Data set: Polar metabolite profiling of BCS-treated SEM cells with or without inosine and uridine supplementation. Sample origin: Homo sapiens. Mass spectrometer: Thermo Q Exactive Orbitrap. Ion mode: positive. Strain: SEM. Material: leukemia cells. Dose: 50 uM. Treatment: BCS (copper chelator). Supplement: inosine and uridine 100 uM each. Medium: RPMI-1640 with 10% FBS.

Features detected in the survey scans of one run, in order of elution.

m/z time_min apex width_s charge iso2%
380.984 5.03 1.5e5 30 - -
215.131 5.03 1.4e5 16 - -
172.067 5.03 1.3e5 20 - -
203.062 5.03 1.2e5 70 - -
276.088 5.03 1.1e5 15 - -
132.081 5.03 9.9e4 15 - -
171.076 5.03 9.8e4 50 - -
191.143 5.03 8.2e4 12 - -
188.128 5.03 7.7e4 9 - -
128.034 5.03 6.9e4 5 - -
730.537 5.03 6.8e4 7 - -
351.010 5.05 2.9e5 33 - -
203.175 5.05 1.3e5 25 - -
350.002 5.05 1.2e5 25 - -
835.602 5.05 1.1e5 38 - -
179.064 5.05 1.0e5 83 - -
216.196 5.05 9.0e4 33 - -
200.184 5.05 8.2e4 56 - -
326.253 5.05 7.4e4 7 - -
169.061 5.05 6.8e4 10 - -
270.315 5.07 2.2e5 46 - -
127.073 5.07 1.8e5 16 - -
224.076 5.07 1.3e5 29 - -
127.039 5.07 1.2e5 33 - -
157.078 5.07 1.1e5 8 - -
814.687 5.07 1.1e5 16 - -
156.124 5.07 1.0e5 17 - -
707.540 5.07 9.3e4 21 - -
259.020 5.07 8.7e4 8 - -
120.044 5.07 8.1e4 12 - -
204.087 5.09 6.8e5 57 - -
206.066 5.09 2.4e5 36 - -
156.066 5.09 2.2e5 32 - -
158.076 5.09 1.6e5 18 - -
371.315 5.09 1.4e5 39 - -
204.134 5.09 1.1e5 9 - -
190.107 5.09 1.0e5 53 - -
163.148 5.09 6.5e4 8 - -
364.989 5.11 7.1e5 35 - -
156.067 5.11 2.2e5 14 - -
198.104 5.11 1.3e5 17 - -
795.607 5.11 1.2e5 52 - -
144.081 5.11 1.1e5 18 - -
368.264 5.11 1.0e5 17 - -
254.211 5.11 7.9e4 16 - -
492.985 5.11 7.5e4 6 - -
730.573 5.11 7.4e4 7 - -
766.572 5.11 6.8e4 8 - -
556.441 5.11 6.5e4 10 - -
735.571 5.13 1.9e5 52 - -
147.080 5.13 1.2e5 84 - -
305.268 5.13 1.2e5 32 - -
815.465 5.13 1.1e5 32 - -
447.346 5.13 1.0e5 7 - -
577.413 5.13 8.8e4 24 - -
139.050 5.13 7.3e4 14 - -
159.092 5.15 1.4e5 28 - -
113.023 5.15 1.1e5 39 - -
348.994 5.15 9.8e4 14 - -
602.001 5.15 9.0e4 24 - -
168.011 5.17 3.1e5 43 - -
398.010 5.17 1.5e5 38 - -
775.601 5.17 1.4e5 33 - -
413.786 5.17 1.0e5 7 - -
537.192 5.17 1.0e5 21 - -
184.006 5.17 9.5e4 14 - -
816.643 5.17 8.9e4 35 - -
346.978 5.17 8.5e4 14 - -
235.081 5.17 8.0e4 23 - -
71.939 5.19 2.2e5 21 - -
160.060 5.19 1.5e5 36 - -
337.031 5.19 1.1e5 51 - -
251.046 5.19 1.0e5 51 - -
414.232 5.19 9.6e4 6 - -
319.065 5.19 9.2e4 20 - -
269.211 5.19 9.2e4 44 - -
806.567 5.19 7.3e4 16 - -
414.029 5.21 1.7e5 12 - -
120.061 5.21 1.4e5 7 - -
205.082 5.21 1.2e5 36 - -
775.638 5.21 1.1e5 64 - -
798.632 5.21 9.0e4 24 - -
370.331 5.21 8.8e4 13 - -
780.587 5.21 7.8e4 13 - -
869.941 5.21 7.8e4 7 - -
278.104 5.21 7.8e4 8 - -
153.042 5.21 7.0e4 14 - -
149.071 5.21 6.4e4 15 - -
203.139 5.23 6.9e5 25 1 -
367.005 5.23 2.1e5 37 - -
163.112 5.23 7.2e4 9 - -
283.190 5.23 6.5e4 6 - -
120.061 5.24 1.9e5 13 - -
86.060 5.24 1.6e5 61 - -
247.088 5.24 1.0e5 36 - -
242.175 5.24 9.7e4 25 - -
130.154 5.24 6.4e4 10 - -
72.044 5.26 6.7e5 43 - -
390.119 5.26 1.3e5 46 - -
770.603 5.26 8.5e4 14 - -
492.985 5.26 7.0e4 9 - -
512.415 5.26 6.6e4 18 - -
614.482 5.28 9.6e4 29 - -
193.159 5.30 1.5e5 59 - -
413.022 5.30 8.6e4 59 - -
267.083 5.32 7.5e4 13 - -
159.076 5.34 3.3e5 25 - -
134.081 5.34 2.2e5 27 - -
81.045 5.34 1.5e5 104 - -
502.243 5.34 1.4e5 43 - -
183.076 5.34 9.7e4 22 - -
250.109 5.34 9.7e4 13 - -
814.686 5.34 8.6e4 19 - -
187.071 5.34 7.3e4 7 - -
368.425 5.34 7.2e4 10 - -
244.093 5.34 6.5e4 16 - -
137.071 5.36 1.7e5 6 - -
144.138 5.36 1.5e5 54 - -
217.070 5.36 9.1e4 46 - -
380.336 5.36 9.1e4 24 - -
766.533 5.36 8.9e4 7 - -
719.576 5.36 8.7e4 25 - -
256.227 5.36 7.1e4 8 - -
120.044 5.36 6.4e4 10 - -
288.088 5.38 2.3e5 15 - -
294.115 5.38 1.1e5 65 - -
433.330 5.38 9.9e4 81 - -
658.509 5.38 7.1e4 13 - -
306.098 5.40 9.0e5 17 1 -
214.071 5.40 3.0e5 44 - -
305.102 5.40 2.2e5 16 - -
120.061 5.40 2.0e5 17 - -
90.547 5.40 1.4e5 32 - -
163.148 5.40 6.7e4 10 - -
141.066 5.42 4.6e5 27 - -
130.061 5.42 1.4e5 54 - -
85.028 5.42 1.4e5 58 - -
550.006 5.42 9.3e4 22 - -
448.232 5.42 7.2e4 28 - -
129.102 5.44 4.2e5 30 - -
120.070 5.44 2.1e5 30 - -
120.070 5.44 2.0e5 23 - -
498.027 5.44 1.6e5 35 - -
120.100 5.44 1.2e5 38 - -
414.028 5.44 9.1e4 8 - -
152.034 5.44 8.5e4 13 - -
806.567 5.44 5.7e4 12 - -
257.185 5.46 2.1e5 34 - -
576.004 5.46 9.6e4 28 - -
496.939 5.46 9.0e4 17 - -
168.065 5.46 8.6e4 31 - -
191.143 5.46 6.3e4 7 - -
102.051 5.48 2.4e5 7 - -
240.152 5.48 7.7e4 54 - -
152.047 5.48 7.0e4 10 - -
103.052 5.50 1.3e5 38 - -
396.199 5.50 8.3e4 39 - -
122.070 5.51 2.2e5 45 - -
158.117 5.51 1.6e5 31 - -
120.030 5.51 1.2e5 39 - -
155.154 5.51 1.2e5 23 - -
314.146 5.51 1.1e5 108 - -
302.243 5.51 8.5e4 15 - -
123.080 5.51 8.2e4 7 - -
139.050 5.51 8.0e4 20 - -
837.616 5.51 7.8e4 22 - -
201.087 5.53 6.7e5 8 - -
232.081 5.53 5.1e5 55 - -
320.078 5.53 5.0e5 45 - -
104.070 5.53 4.0e5 29 - -
179.126 5.53 2.9e5 43 - -
148.097 5.53 2.7e5 34 - -
101.071 5.53 1.7e5 6 - -
194.118 5.53 1.5e5 65 - -
217.082 5.53 1.0e5 25 - -
382.134 5.53 9.5e4 40 - -
129.066 5.53 9.1e4 29 - -
153.091 5.53 6.1e4 9 - -
90.055 5.55 5.8e5 34 - -
458.306 5.55 7.0e4 13 - -
307.113 5.55 6.7e4 15 - -
354.248 5.55 6.3e4 9 - -
74.060 5.57 3.6e5 42 - -
121.062 5.57 1.2e5 43 - -
319.094 5.57 9.0e4 21 - -
242.175 5.59 8.3e4 8 - -
194.055 5.59 7.2e4 8 - -
133.079 5.59 5.9e4 9 - -
319.081 5.61 1.1e5 38 - -
280.162 5.61 8.7e4 20 - -
196.060 5.61 8.3e4 10 - -
445.177 5.61 7.3e4 13 - -
537.192 5.61 6.6e4 6 - -
93.021 5.61 6.1e4 22 - -
156.029 5.63 3.3e5 27 - -
130.086 5.63 2.0e5 36 - -
222.092 5.63 7.9e4 6 - -
197.056 5.63 7.6e4 16 - -
235.081 5.63 6.8e4 6 - -
228.232 5.63 6.8e4 21 - -
119.081 5.65 5.4e5 42 - -
302.067 5.65 1.1e5 24 - -
248.076 5.65 9.2e4 32 - -
745.556 5.65 7.7e4 18 - -
548.504 5.65 7.1e4 13 - -
707.540 5.65 6.5e4 16 - -
548.010 5.67 5.7e5 32 1 -
102.051 5.67 2.3e5 7 - -
120.061 5.67 1.6e5 15 - -
164.055 5.67 1.2e5 21 - -
210.061 5.69 4.3e5 24 - -
146.045 5.69 3.0e5 22 - -
169.086 5.69 6.2e4 8 - -
267.195 5.69 5.4e4 9 - -
152.057 5.71 3.0e5 20 - -
185.165 5.71 2.6e5 19 - -
124.039 5.71 9.1e4 42 - -
180.050 5.71 8.2e4 10 - -
95.060 5.71 6.2e4 8 - -
182.190 5.73 4.6e5 23 - -
134.117 5.73 1.6e5 22 - -
209.077 5.73 9.7e4 17 - -
244.079 5.73 7.4e4 7 - -
223.100 5.77 8.9e5 21 1 -
156.102 5.77 3.1e5 25 - -
175.043 5.77 8.8e4 14 - -
211.180 5.77 7.2e4 15 - -
123.097 5.78 2.9e5 20 - -
338.088 5.78 1.6e5 25 - -
149.060 5.78 7.8e4 21 - -
103.039 5.78 6.4e4 7 - -
418.949 5.80 1.9e5 49 - -
159.113 5.80 1.6e5 131 - -
173.165 5.82 3.4e5 12 - -
119.085 5.82 1.4e5 8 - -
188.128 5.82 1.4e5 20 - -
136.039 5.82 1.2e5 24 - -
691.994 5.82 9.5e4 31 - -
199.144 5.82 9.2e4 28 - -
76.088 5.82 8.2e4 9 - -
412.389 5.84 8.9e5 5 - -
247.092 5.84 8.4e5 9 - -
352.320 5.84 8.0e5 5 - -
680.478 5.84 7.9e5 5 - -
253.104 5.84 7.0e5 5 - -
460.203 5.84 6.8e5 5 1 -
380.167 5.84 6.7e5 5 1 -
457.303 5.84 6.6e5 5 - -
620.435 5.84 6.5e5 5 1 -
532.384 5.84 6.5e5 5 - -
576.410 5.84 5.3e5 6 1 -
215.066 5.84 5.0e5 5 - -
488.358 5.84 4.9e5 5 1 -
191.103 5.84 4.9e5 5 - -
403.304 5.84 4.8e5 5 - -
444.331 5.84 4.7e5 5 - -
438.378 5.84 4.7e5 5 - -
400.254 5.84 4.6e5 5 - -
482.405 5.84 4.3e5 5 - -
425.287 5.84 4.2e5 7 - -
137.071 5.84 4.2e5 6 - -
570.457 5.84 4.2e5 6 - -
377.166 5.84 4.1e5 5 - -
526.431 5.84 4.0e5 5 - -
708.488 5.84 3.8e5 5 1 -
309.226 5.84 3.7e5 74 - -
239.066 5.84 3.4e5 6 - -
394.352 5.84 3.3e5 12 - -
435.938 5.84 3.1e5 45 - -
358.367 5.84 3.0e5 6 - -
614.482 5.84 3.0e5 8 - -
213.087 5.84 3.0e5 5 - -
191.066 5.84 2.7e5 6 - -
424.362 5.84 2.7e5 6 - -
368.315 5.84 2.5e5 9 - -
216.087 5.84 2.5e5 8 - -
295.211 5.84 2.3e5 64 - -
410.374 5.84 2.2e5 5 - -
283.175 5.84 2.2e5 15 - -
172.141 5.84 2.1e5 8 - -
261.130 5.84 2.0e5 18 - -
432.280 5.84 2.0e5 13 - -
752.514 5.84 2.0e5 13 - -
161.092 5.84 1.9e5 6 - -
142.123 5.84 1.9e5 39 - -
403.117 5.84 1.9e5 5 - -
468.388 5.84 1.9e5 14 - -
400.305 5.84 1.8e5 6 - -
384.295 5.84 1.7e5 42 - -
328.109 5.84 1.6e5 31 - -
420.319 5.84 1.6e5 79 - -
205.118 5.84 1.5e5 50 - -
350.326 5.84 1.5e5 73 - -
388.253 5.84 1.5e5 20 - -
305.268 5.84 1.4e5 5 - -
290.268 5.84 1.4e5 82 - -
428.384 5.84 1.4e5 37 - -
434.311 5.84 1.4e5 8 - -
267.083 5.84 1.4e5 18 - -
396.199 5.84 1.3e5 25 - -
322.295 5.84 1.3e5 47 - -
170.096 5.84 1.3e5 161 - -
174.128 5.84 1.3e5 77 - -
251.046 5.84 1.2e5 10 - -
262.128 5.84 1.2e5 47 - -
126.055 5.84 1.2e5 54 - -
203.175 5.84 1.2e5 5 - -
658.509 5.84 1.2e5 12 - -
186.124 5.84 1.2e5 38 - -
155.045 5.84 1.2e5 10 - -
242.175 5.84 1.2e5 20 - -
350.157 5.84 1.1e5 10 - -
380.336 5.84 1.1e5 13 - -
241.154 5.86 4.6e5 25 1 -
132.138 5.86 2.8e5 10 - -
501.002 5.86 1.5e5 28 - -
116.063 5.88 1.7e5 25 - -
116.079 5.88 1.5e5 8 - -
448.232 5.88 7.2e4 15 - -
138.091 5.88 5.6e4 7 - -
128.143 5.90 3.7e5 12 - -
242.222 5.90 2.3e5 12 - -
163.112 5.90 1.0e5 43 - -
460.977 5.90 8.1e4 21 - -
133.079 5.90 6.9e4 17 - -
160.130 5.90 5.6e4 10 - -
116.064 5.92 3.7e5 29 - -
778.515 5.92 2.8e5 22 - -
122.079 5.92 1.4e5 9 - -
71.939 5.92 1.3e5 8 - -
128.107 5.92 1.0e5 49 - -
150.112 5.92 9.8e4 74 - -
122.120 5.92 7.1e4 14 - -
476.306 5.92 6.8e4 13 - -
522.252 5.92 6.4e4 15 - -
120.044 5.92 5.6e4 10 - -
116.103 5.94 7.2e5 7 - -
121.081 5.94 6.5e5 27 - -
518.369 5.94 1.6e5 27 - -
846.902 5.94 1.0e5 13 - -
404.118 5.94 1.0e5 10 - -
815.464 5.94 9.0e4 39 - -
343.258 5.94 8.8e4 10 - -
122.048 5.94 8.3e4 5 - -
237.169 5.94 8.0e4 15 - -
696.950 5.94 7.7e4 18 - -
130.061 5.94 5.7e4 10 - -
157.097 5.96 2.9e5 21 - -
118.123 5.96 2.1e5 12 - -
166.123 5.96 8.3e4 6 - -
502.393 5.96 7.3e4 10 - -
90.659 5.96 7.0e4 25 - -
112.076 5.96 6.1e4 7 - -
114.055 5.96 5.4e4 6 - -
450.933 5.98 7.9e5 37 1 19
157.170 5.98 4.6e5 13 - -
544.015 5.98 2.8e5 10 - -
506.257 5.98 1.2e5 81 - -
681.481 5.98 6.0e4 9 - -
436.931 6.00 2.8e5 33 - -
466.907 6.00 1.9e5 28 - -
159.149 6.00 1.5e5 12 - -
166.052 6.00 1.1e5 13 - -
286.248 6.00 9.5e4 16 - -
518.257 6.00 7.3e4 18 - -
753.559 6.00 5.6e4 6 - -
817.932 6.02 4.6e5 43 - -
852.887 6.02 2.4e5 21 - -
440.942 6.02 2.3e5 28 - -
146.165 6.02 1.2e5 25 - -
121.087 6.02 1.0e5 12 - -
116.037 6.03 6.5e5 13 - -
116.103 6.03 4.6e5 16 - -
122.081 6.03 1.2e5 8 - -
546.008 6.03 7.1e4 9 - -
602.001 6.03 6.6e4 7 - -
229.154 6.05 1.4e5 22 - -
512.043 6.05 1.4e5 17 - -
830.905 6.05 1.4e5 31 - -
122.080 6.05 1.3e5 27 - -
141.139 6.05 1.1e5 13 - -
302.243 6.05 1.1e5 28 - -
116.079 6.07 2.0e5 16 - -
818.930 6.07 1.8e5 28 - -
496.938 6.07 1.4e5 20 - -
181.028 6.07 1.2e5 14 - -
853.889 6.07 8.2e4 13 - -
319.094 6.07 8.1e4 9 - -
165.051 6.09 7.8e5 23 - -
90.547 6.09 2.7e5 44 - -
459.974 6.09 2.5e5 29 - -
116.080 6.09 1.8e5 25 - -
421.959 6.09 1.5e5 66 - -
445.382 6.09 1.1e5 50 - -
146.062 6.09 7.6e4 7 - -
90.091 6.11 4.4e5 15 - -
143.154 6.11 2.2e5 14 - -
101.107 6.11 1.6e5 10 - -
342.102 6.11 1.6e5 14 - -
206.077 6.11 1.6e5 15 - -
